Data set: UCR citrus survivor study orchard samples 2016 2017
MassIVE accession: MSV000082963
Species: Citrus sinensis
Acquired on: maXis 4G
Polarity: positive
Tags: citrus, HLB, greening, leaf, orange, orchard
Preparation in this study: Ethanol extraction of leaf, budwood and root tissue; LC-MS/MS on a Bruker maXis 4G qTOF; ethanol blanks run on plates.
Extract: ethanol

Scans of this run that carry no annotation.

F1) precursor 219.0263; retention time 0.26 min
           n          m/z    abundance
           1      84.9588           10
           2      89.1070            3
           3     104.1050            2
           4     125.9863           23
           5     143.9964           33
           6     148.9751            4
           7     157.9948            3
           8     160.0974           22
           9     162.0061           26
          10     166.9854            6
          11     167.0113            3
          12     171.9919            4
          13     175.0568            2
          14     177.0074            4
          15     185.9786            3
          16     186.0077            2
          17     186.0579            3
          18     189.9992            7
          19     195.0003            2
          20     195.0281            3
          21     195.0490            6
          22     200.0459           12
          23     200.9716            5
          24     207.0202            2
          25     208.0307            2
          26     208.9717            2
          27     208.9980            2
          28     209.0489           42
          29     210.0112            2
          30     210.1607            2
          31     215.9819            2
          32     219.0264          100

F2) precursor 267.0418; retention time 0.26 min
           n          m/z    abundance
           1      85.0270           33
           2      97.0285           45
           3      98.9777           65
           4     111.9792           36
           5     114.9682           34
           6     120.0649           49
           7     122.0701           77
           8     169.1935           39
           9     176.9965           33
          10     177.9965           32
          11     181.0333           30
          12     181.9558           52
          13     186.0453          100
          14     187.0468           38
          15     188.9396           32
          16     188.9869           38
          17     189.0262           33
          18     193.0008           52
          19     199.0908           35
          20     200.0412           30
          21     204.1939           41
          22     211.9933           39
          23     213.0246           36
          24     219.9828           93
          25     225.0207           30
          26     228.9972           36
          27     231.0047           37
          28     238.9996           52
          29     242.0175           46
          30     243.0021           75
          31     243.9908           58
          32     246.0054           37
          33     249.0499           61
          34     256.0371           33
          35     257.0720           43
          36     263.0184           41

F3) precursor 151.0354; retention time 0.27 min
           n          m/z    abundance
           1      82.0159            6
           2      86.9905            5
           3      98.0144            2
           4      98.0551            2
           5      98.9743            3
           6     100.0231            5
           7     105.9655            2
           8     110.0085           26
           9     110.9774            2
          10     113.0231            3
          11     116.9928            2
          12     119.0174            7
          13     123.0138            2
          14     127.0379            4
          15     128.0201           90
          16     129.0216            9
          17     130.0183           12
          18     137.0289           25
          19     140.0303            2
          20     141.0294            3
          21     142.0282            2
          22     146.0293          100
          23     147.0303            9
          24     148.0307            3
          25     149.0361            6
          26     151.0365            3

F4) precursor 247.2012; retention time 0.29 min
           n          m/z    abundance
           1     104.1059          100
           2     105.1094            4
           3     131.0900            4
           4     138.0534            3
           5     144.1019            8
           6     174.0379           13
           7     228.0510            6
           8     247.2018           21

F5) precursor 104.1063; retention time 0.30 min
           n          m/z    abundance
           1      86.0615            3
           2      87.0427           14
           3      88.0438            1
           4     104.1064          100

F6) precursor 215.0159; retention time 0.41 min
           n          m/z    abundance
           1      86.9562            9
           2      95.0476            7
           3     110.9746            8
           4     153.0721            8
           5     157.0099            6
           6     163.0137           15
           7     164.0084           23
           8     167.0195            7
           9     170.0419           21
          10     170.9746           12
          11     190.9571            8
          12     191.0119            7
          13     193.0596           21
          14     208.0564            5
          15     208.9944           19
          16     211.0779            9
          17     215.0131          100

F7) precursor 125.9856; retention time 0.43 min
           n          m/z    abundance
           1      81.0305           13
           2      84.9591          100
           3      97.0053           10
           4     102.9706           45
           5     115.0083           20
           6     120.9821            7

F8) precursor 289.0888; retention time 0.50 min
           n          m/z    abundance
           1     109.0287            5
           2     127.0414           15
           3     142.0453            7
           4     145.0521            7
           5     161.0534            7
           6     163.0197            4
           7     168.9286            6
           8     173.0560            7
           9     175.0392            4
          10     185.0337            8
          11     186.9357            6
          12     187.0393            6
          13     201.0941            5
          14     203.0546           25
          15     204.0586            5
          16     207.9834            6
          17     221.9044            8
          18     223.0224            4
          19     227.0737            7
          20     227.9586            8
          21     229.0871           19
          22     230.0266            6
          23     245.1179           10
          24     248.9442            5
          25     248.9872            5
          26     251.0677           13
          27     257.0624            8
          28     263.0721            7
          29     263.9043            5
          30     264.8554            6
          31     269.0759            6
          32     275.0728            6
          33     276.0691            5
          34     277.0573            5
          35     287.1102           11
          36     289.0927          100

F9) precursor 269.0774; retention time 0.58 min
           n          m/z    abundance
           1      85.0187            8
           2      91.0346            7
           3     136.0624          100
           4     137.0634           29
           5     145.0481           40
           6     161.0094            6
           7     163.0590           14
           8     181.0292            8
           9     198.9536            6
          10     207.0432            6
          11     215.1039            8
          12     218.1157            7
          13     218.9897           10
          14     226.8666            9
          15     236.0708           10
          16     244.0534            9
          17     251.0682           14
          18     251.9128            9
          19     266.0646            7

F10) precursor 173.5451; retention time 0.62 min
           n          m/z    abundance
           1      84.9564           10
           2      85.0261            6
           3     109.0277            9
           4     110.0308            9
           5     119.0184           15
           6     128.0305           16
           7     132.0265           11
           8     138.9509           10
           9     140.9864           11
          10     146.0086           13
          11     146.9976            8
          12     148.0396           11
          13     149.9903           12
          14     150.0103           18
          15     155.0852            9
          16     155.9722           11
          17     162.0393           33
          18     162.2128           15
          19     171.0006           15
          20     171.0414          100
          21     172.0345           14

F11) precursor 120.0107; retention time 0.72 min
           n          m/z    abundance
           1      78.9853           27
           2      96.9951           39
           3      97.9852           11
           4     120.0097          100

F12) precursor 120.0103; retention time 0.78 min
           n          m/z    abundance
           1      78.9833           25
           2      96.9949           23
           3     104.0124           33
           4     120.0114          100
